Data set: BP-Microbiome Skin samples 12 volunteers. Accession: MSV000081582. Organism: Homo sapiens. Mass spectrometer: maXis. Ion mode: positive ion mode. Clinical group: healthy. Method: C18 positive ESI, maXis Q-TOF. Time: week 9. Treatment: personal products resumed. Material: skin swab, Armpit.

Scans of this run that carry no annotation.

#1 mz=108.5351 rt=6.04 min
98.0127 50;
97.0057 19;
88.0253 100;
85.9635 91;
77.9957 73

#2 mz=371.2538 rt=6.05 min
371.2565 100;
337.1438 35;
335.2339 45;
332.2197 18;
316.1961 36;
282.8676 33;
273.1037 39;
238.9420 39;
227.1501 32;
221.1532 43;
213.1562 48;
193.1279 33;
173.0974 41;
131.9649 10;
111.0445 43;
97.0605 46

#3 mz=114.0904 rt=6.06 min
114.0908 100;
77.0802 32

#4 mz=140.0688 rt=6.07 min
140.0724 100;
104.0018 34;
84.9637 39;
84.9436 53

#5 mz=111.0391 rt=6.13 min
111.0425 54;
99.0151 100;
97.0273 17

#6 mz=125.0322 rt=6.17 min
107.9514 100;
90.0172 89;
88.9528 91

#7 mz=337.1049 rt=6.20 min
337.1068 100;
335.2216 12;
335.1391 19;
319.2859 10;
317.1901 19;
313.1668 9;
298.8374 32;
295.0692 15;
294.8746 21;
280.2657 17;
276.9509 20;
264.9039 16;
252.8845 9;
240.9065 12;
229.0896 20;
213.1155 9;
203.1247 17;
151.0934 13;
142.0193 2;
135.0819 22;
132.9784 12;
128.9631 21;
86.0925 10

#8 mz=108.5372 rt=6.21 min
98.5132 100

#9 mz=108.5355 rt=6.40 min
98.5106 100;
98.0146 39;
97.5134 30

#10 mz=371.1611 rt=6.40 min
371.1597 100;
369.1596 28;
359.2113 26;
355.3149 33;
353.2009 21;
343.9817 24;
332.2159 36;
329.2370 39;
323.8452 4;
318.2176 22;
315.2035 39;
313.1949 31;
278.3188 4;
255.9983 21;
235.0036 23;
221.1176 10;
199.0654 32;
195.1081 27;
183.1759 32;
172.9457 32;
151.1594 36;
95.0867 39

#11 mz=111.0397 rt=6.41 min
108.1270 30;
106.0145 91;
98.0994 9;
97.0292 100;
88.0234 64;
79.0156 83

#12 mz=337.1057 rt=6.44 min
337.1085 100;
335.1720 26;
335.1465 9;
320.0111 6;
291.1148 16;
290.9351 16;
286.8804 20;
277.8814 27;
272.7950 20;
268.8562 26;
266.9073 32;
264.2411 34;
219.2064 26;
218.9180 25;
133.8602 12

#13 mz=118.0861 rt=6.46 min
118.0873 100;
110.2520 33

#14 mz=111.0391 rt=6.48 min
111.0424 38;
108.5159 30;
99.5340 100;
99.5141 32;
99.0102 28;
98.5152 35;
88.0197 24

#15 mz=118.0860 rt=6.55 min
118.1385 21;
118.0873 100

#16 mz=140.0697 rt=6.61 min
140.0697 100;
104.9792 48;
82.9455 27;
82.0247 97

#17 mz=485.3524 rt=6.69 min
448.8877 37;
427.1839 50;
421.8716 54;
404.8331 44;
403.2268 43;
392.7376 70;
367.9178 35;
355.9448 37;
355.8885 37;
344.2252 50;
329.2119 50;
300.9098 54;
291.7323 50;
279.2383 44;
239.0987 43;
234.1694 42;
232.1235 61;
225.1680 48;
190.1256 74;
161.1140 57;
151.9964 51;
142.0904 56;
134.1064 57;
133.0862 100;
123.0810 61;
102.0647 42;
89.0635 63;
85.0975 47

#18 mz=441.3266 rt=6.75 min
435.2981 53;
434.3380 36;
433.8006 40;
433.3104 41;
432.8098 46;
424.3454 53;
422.3698 43;
385.2023 39;
349.2185 42;
340.7156 49;
325.2275 39;
301.0856 37;
287.1837 38;
272.9230 39;
230.1651 39;
221.1398 88;
215.1751 39;
213.2229 38;
199.1315 99;
177.1380 36;
177.1129 92;
169.1991 60;
155.0977 49;
133.0873 100;
120.0802 52;
113.1344 57;
90.9741 36;
89.0597 81

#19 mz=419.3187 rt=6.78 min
417.2096 25;
412.3069 36;
411.3051 100;
410.7914 29;
402.7959 26;
399.7536 23;
395.1761 34;
381.3185 32;
373.2678 27;
349.1889 29;
329.1939 32;
327.2024 45;
324.1316 23;
319.1922 35;
318.7144 32;
318.2993 33;
318.1894 42;
308.8654 20;
305.2357 32;
297.9550 33;
243.1425 46;
199.1328 34;
177.1191 34;
161.1317 32;
156.9825 22;
133.0849 54;
112.0713 34;
107.9679 28

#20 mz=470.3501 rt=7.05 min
468.4050 28;
468.3546 26;
464.3372 21;
461.8409 29;
397.2335 22;
371.2502 24;
370.7287 36;
358.0255 28;
342.7809 26;
340.7119 26;
315.2811 28;
271.2640 25;
254.1474 25;
243.1548 27;
241.1410 26;
227.2374 25;
210.1110 32;
199.1243 29;
196.1336 28;
177.1115 29;
155.1026 23;
140.0684 28;
133.0845 100;
132.9899 28;
117.0885 25;
113.1302 26;
91.0784 25;
89.0593 23

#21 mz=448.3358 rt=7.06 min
448.3403 100;
442.2912 51;
440.8145 69;
440.3165 57;
439.8340 86;
431.3057 52;
397.2415 56;
396.3228 62;
351.2013 75;
349.2287 54;
348.7193 75;
309.9772 56;
296.1903 56;
265.1628 54;
254.8355 67;
254.1474 68;
227.2399 50;
221.1400 52;
210.1196 69;
199.1299 69;
183.2136 67;
173.1157 75;
151.0983 65;
144.0807 69;
133.0839 53;
97.0997 54;
89.0594 99;
85.1003 70

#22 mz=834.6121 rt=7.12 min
834.6186 100;
832.5355 20;
817.5698 30;
761.9588 30;
757.3564 27;
695.1521 20;
597.4235 24;
565.1377 19;
553.7265 22;
498.1677 21;
482.2006 19;
461.1037 23;
452.9527 25;
447.2886 20;
387.2454 31;
364.8736 30;
348.9547 22;
341.8944 28;
330.0491 22;
297.2587 22;
289.9897 25;
271.2784 33;
263.1435 24;
255.9888 21;
158.9612 30;
133.0834 33;
129.8813 20;
97.9261 24

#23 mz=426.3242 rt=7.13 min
421.8511 23;
420.2888 30;
418.7944 37;
418.3145 23;
417.8186 36;
410.3231 21;
407.3385 93;
371.2272 26;
367.3079 32;
347.3338 44;
347.3079 38;
326.3039 38;
318.1963 34;
288.9209 31;
272.8441 26;
260.1370 33;
249.1993 26;
239.1386 24;
203.8932 21;
183.2109 36;
177.1089 26;
151.0895 24;
149.0551 33;
140.0668 37;
138.0531 28;
133.1435 20;
133.0877 100;
125.0471 28

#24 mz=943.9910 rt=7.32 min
943.9880 100;
907.3744 24;
895.1776 36;
840.0673 34;
800.5905 37;
775.5846 24;
715.1111 23;
691.3894 24;
679.0309 23;
675.1411 25;
628.6812 27;
590.7183 23;
588.2086 27;
572.1730 29;
570.7521 25;
532.0696 27;
513.1968 25;
503.3016 34;
465.1640 22;
429.0845 33;
423.2122 22;
412.0205 33;
401.2376 35;
322.8696 23;
306.8878 26;
302.2253 31;
286.8199 34;
140.0693 28

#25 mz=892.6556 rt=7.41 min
892.6553 100;
875.6222 36;
852.9589 31;
852.0360 41;
846.5151 31;
765.4697 44;
694.4346 48;
687.2295 29;
687.0576 28;
678.4247 54;
638.9656 42;
565.3412 41;
529.3629 48;
517.2848 43;
503.3148 34;
465.1895 40;
404.8852 29;
363.2125 39;
347.0192 41;
337.1986 34;
299.1985 53;
222.1387 45;
197.2252 50;
184.8924 42;
177.1090 54;
173.1341 42;
125.1339 30;
119.0846 32

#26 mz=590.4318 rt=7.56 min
590.4320 100;
588.4908 25;
588.4617 23;
587.5530 18;
577.3534 19;
570.4387 23;
555.1733 19;
548.4164 25;
527.8731 26;
523.1383 19;
518.1669 19;
501.3011 22;
467.4949 22;
446.7258 27;
439.8534 19;
379.2989 33;
353.3133 18;
325.2151 24;
288.1952 19;
250.9946 19;
237.0591 23;
232.1085 26;
231.1223 23;
229.0447 19;
219.2035 20;
155.1028 19;
101.0930 19;
96.0877 22

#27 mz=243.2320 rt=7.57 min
243.2343 100;
227.1472 25;
227.1263 56;
227.1023 48;
226.1357 49;
175.0357 72;
102.1350 53;
95.0867 56

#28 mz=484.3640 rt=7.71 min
482.4192 64;
482.3537 37;
476.3811 50;
476.3412 46;
475.8462 58;
467.9161 33;
462.8600 52;
459.2574 63;
442.9188 42;
424.2391 43;
398.7963 42;
383.1685 56;
382.2080 49;
370.7411 50;
362.2342 100;
327.2024 41;
298.3394 50;
281.2517 38;
265.1500 46;
255.2643 48;
209.1900 45;
179.0348 33;
177.1125 56;
168.1432 48;
166.0873 57;
140.0645 35;
107.9700 56;
89.0614 61

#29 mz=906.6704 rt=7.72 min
906.6631 86;
904.5525 40;
904.3483 28;
847.5681 31;
819.3788 43;
773.3162 31;
763.1011 42;
726.3340 35;
661.3485 47;
634.0706 49;
617.3334 39;
496.9619 34;
489.1798 41;
477.7108 40;
453.2492 40;
432.7529 27;
425.7267 53;
343.3149 31;
328.2388 36;
326.8501 39;
313.1951 45;
248.9924 39;
235.8150 33;
221.1414 40;
177.1119 34;
159.1017 40;
133.0850 100;
113.1366 61

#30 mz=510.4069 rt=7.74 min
510.4017 100;
501.2650 37;
500.3352 31;
494.4143 36;
493.4282 87;
493.3973 45;
483.3886 36;
470.3744 29;
467.3526 38;
467.1636 42;
455.3250 34;
389.9611 44;
349.1367 39;
309.8442 33;
309.1063 44;
305.9653 45;
301.2580 39;
289.1372 29;
283.1726 77;
271.2720 45;
239.1417 39;
211.2449 34;
210.9560 25;
204.0579 34;
187.1441 45;
133.0839 79;
131.0780 43;
100.1199 40

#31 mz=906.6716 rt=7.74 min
906.6682 100;
905.0053 35;
892.4012 38;
847.4633 38;
812.1108 47;
780.5410 30;
770.9955 37;
643.0065 38;
617.4120 36;
603.4391 32;
576.9087 42;
573.0334 36;
571.8253 37;
519.2530 30;
460.2375 31;
456.8321 34;
455.2274 37;
355.0713 35;
309.1902 30;
255.2609 36;
221.1353 43;
214.9127 37;
179.1305 35;
177.1141 38;
133.0868 46;
125.0294 42;
117.0907 30;
89.0573 58

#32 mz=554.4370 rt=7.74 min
554.4371 100;
547.8807 34;
547.3829 36;
539.4264 24;
538.4261 32;
537.5212 32;
537.4338 28;
524.4208 28;
508.8508 38;
498.1411 24;
497.2807 33;
493.4138 39;
487.1942 39;
485.0859 32;
460.7408 25;
460.0370 29;
426.7032 40;
425.1483 23;
367.3192 32;
353.8662 23;
326.8391 23;
309.2741 28;
253.1848 37;
183.2163 32;
177.1088 29;
127.1455 28;
111.1241 51;
89.0615 26

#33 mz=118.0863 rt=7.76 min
118.0842 100;
115.3548 36;
109.9954 16

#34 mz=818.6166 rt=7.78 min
818.6167 100;
802.6050 17;
798.5665 13;
773.3713 11;
765.4641 11;
704.4709 12;
687.2294 12;
683.0979 11;
513.2822 10;
468.7162 11;
439.8657 12;
390.1772 14;
378.1227 11;
365.1320 13;
313.2074 12;
284.8134 12;
239.1388 13;
227.9628 16;
212.2488 12;
175.1198 10;
155.1770 15;
142.1710 12;
134.0903 15;
133.0829 13;
117.0972 13;
97.0977 17;
90.0644 13;
89.0570 13

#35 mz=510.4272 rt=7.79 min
494.4391 43;
493.4116 100;
461.1124 33;
454.1341 39;
443.7809 39;
424.3292 40;
422.8277 42;
421.3492 32;
399.2092 37;
357.3376 42;
343.7680 42;
336.9321 46;
332.1798 35;
310.2819 32;
309.2778 42;
287.1936 46;
284.2099 44;
284.1830 33;
271.2606 57;
233.1848 38;
221.1325 34;
216.9225 39;
178.1130 31;
167.1060 35;
167.0058 36;
109.1007 41;
89.0541 56;
81.0644 37

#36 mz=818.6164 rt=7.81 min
818.6247 100;
816.5865 24;
801.5967 22;
751.6719 28;
749.5588 24;
682.8065 22;
659.3965 46;
647.1111 23;
600.7173 41;
587.0224 26;
554.2784 26;
534.7272 21;
507.6854 30;
483.1176 41;
478.3972 31;
433.1620 25;
413.9389 25;
411.2658 25;
369.1922 35;
362.9281 30;
362.7766 23;
351.2310 24;
277.1725 25;
256.8386 32;
177.1167 37;
155.1818 28;
133.0884 42;
127.1522 28

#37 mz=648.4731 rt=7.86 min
648.4761 100;
645.9092 24;
645.5172 32;
629.4393 24;
627.4907 23;
615.1774 22;
605.4194 25;
498.2793 20;
399.1738 19;
372.2096 23;
368.1966 20;
367.1941 23;
351.8540 20;
349.1901 27;
346.9565 24;
341.2592 26;
338.3021 21;
329.2086 22;
319.1833 26;
313.1661 37;
302.2115 21;
301.2138 25;
223.0969 19;
209.0838 26;
189.0911 27;
178.1105 27;
156.1096 43;
151.0740 30

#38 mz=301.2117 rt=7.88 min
301.2115 100;
297.9071 4;
285.1727 8;
284.1732 6;
283.1736 7;
259.2595 7;
258.2476 12;
241.2431 12;
240.2390 6;
213.1622 8;
184.8832 6;
177.0958 10;
164.1333 4;
162.9106 6;
145.8592 1;
133.0863 9;
104.0911 13

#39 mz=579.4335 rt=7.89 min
579.4330 37;
577.4825 9;
577.3918 10;
577.2379 12;
562.4290 9;
538.4302 11;
537.0612 12;
531.4326 10;
519.1495 12;
513.3726 9;
407.2328 13;
371.2736 10;
371.2258 10;
319.2259 10;
301.2119 100;
300.9962 9;
265.1566 12;
229.1621 9;
217.1071 9;
213.1041 11;
210.0161 13;
205.1586 16;
177.1143 25;
171.8809 9;
169.8463 9;
135.0289 9;
133.0838 27;
113.1345 13

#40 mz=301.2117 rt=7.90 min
301.2111 100;
286.1707 13;
283.1856 6;
275.9894 15;
265.1729 11;
249.1150 11;
240.2346 12;
210.8871 13;
180.9606 16;
161.0915 10;
148.0546 3;
109.0012 13;
107.0713 11

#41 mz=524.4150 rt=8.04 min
524.4096 100;
521.3545 44;
511.5138 46;
507.4280 61;
482.1093 40;
479.3840 88;
468.1699 38;
423.3389 39;
389.9692 45;
381.3293 45;
327.2240 41;
325.2170 36;
267.1185 45;
257.2532 37;
256.0748 41;
249.1305 36;
243.0806 54;
197.2215 45;
194.8917 46;
183.0523 51;
177.1143 42;
156.0400 42;
148.1198 54;
137.1275 36;
135.0820 51;
133.0863 48;
102.0647 42;
85.0297 55

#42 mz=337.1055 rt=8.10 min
337.1059 100;
335.2670 36;
335.1724 35;
321.2715 34;
317.3145 40;
273.2585 31;
271.9653 25;
255.2042 42;
131.0691 42;
107.0734 47;
96.0917 60

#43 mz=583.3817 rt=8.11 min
583.3837 100;
581.3970 24;
580.0270 23;
579.8354 41;
578.0705 16;
575.5592 14;
568.4813 23;
565.2662 31;
549.0408 38;
536.1357 23;
525.7836 28;
515.0767 19;
434.8110 23;
417.8558 41;
416.2077 30;
366.0256 23;
342.1008 42;
315.2816 31;
315.2180 18;
312.7664 30;
295.1516 27;
216.1446 40;
158.9715 37;
148.0328 31;
147.1152 28;
133.0910 40;
107.9680 46;
103.0371 32

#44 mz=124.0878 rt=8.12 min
124.1575 10;
124.0884 100;
124.0425 70;
122.9797 48

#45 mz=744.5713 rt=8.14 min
729.9608 40;
727.5406 41;
695.6511 52;
675.7820 41;
675.1155 39;
670.4698 44;
597.4778 50;
508.0940 42;
407.1808 48;
406.7317 44;
385.2262 54;
376.0077 38;
358.9669 43;
342.7739 40;
325.0236 37;
299.2572 44;
298.7450 50;
290.7319 54;
287.9524 44;
272.1981 47;
233.1911 52;
231.1957 37;
203.0202 49;
197.2523 52;
185.8928 42;
180.1245 46;
175.1568 54;
115.1145 100

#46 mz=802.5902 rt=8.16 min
802.5909 100;
799.6294 17;
768.2228 22;
736.9597 27;
721.9161 20;
700.4673 6;
684.9338 15;
678.7256 25;
668.7517 21;
616.0554 21;
605.2434 21;
598.4208 22;
586.6767 18;
582.8694 19;
538.1813 23;
537.1580 17;
532.0928 10;
529.1072 35;
418.3070 25;
361.0377 22;
328.2319 24;
200.9521 38;
130.0968 42

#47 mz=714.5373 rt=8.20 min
714.5369 100;
712.4606 24;
711.4326 17;
693.2512 17;
677.8915 17;
671.2364 17;
596.2388 17;
577.1335 15;
571.1034 15;
542.7978 25;
519.1899 20;
448.3868 17;
445.7724 17;
416.7793 16;
396.8217 22;
387.0500 17;
381.3146 19;
344.3211 20;
299.2947 15;
253.1375 17;
239.1449 23;
230.1290 15;
205.1044 21;
177.9406 17;
177.1116 21;
143.1040 17;
89.0607 24;
87.9787 17

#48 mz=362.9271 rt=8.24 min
361.3162 40;
345.3031 40;
336.8993 48;
326.8106 28;
322.9873 10;
302.0420 28;
299.1778 23;
267.0437 50;
226.9555 72;
196.9814 39;
184.8885 41;
180.9176 5;
177.1301 5;
163.2101 10;
149.0236 19;
143.9662 28;
103.0734 52;
90.9760 100

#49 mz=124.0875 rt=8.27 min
124.0855 100;
92.9625 20

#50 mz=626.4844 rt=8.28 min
626.4836 100;
624.3293 7;
623.9797 24;
623.3641 17;
612.5862 8;
603.0540 13;
581.4637 11;
557.1610 9;
543.0712 11;
509.8696 9;
493.7366 10;
463.4419 12;
450.7472 11;
436.8400 9;
420.8761 11;
384.9333 14;
369.7314 15;
331.9517 9;
318.9878 13;
271.2606 17;
228.8942 14;
226.9570 13;
212.2720 16;
206.1135 10;
205.1158 15;
170.2143 9;
169.1878 17;
133.0840 15

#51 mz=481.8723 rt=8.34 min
479.1200 10;
465.3528 24;
464.4099 33;
463.4218 31;
444.7157 38;
441.2305 35;
426.6791 32;
385.7413 31;
375.8265 27;
348.9478 40;
345.9464 38;
342.7702 56;
332.9741 5;
317.8103 21;
233.1759 11;
202.1459 27;
181.0515 30;
175.1515 48;
175.1279 18;
173.1605 47;
173.0191 30;
167.0624 60;
163.0782 35;
117.9572 40;
117.0908 100;
115.1095 47
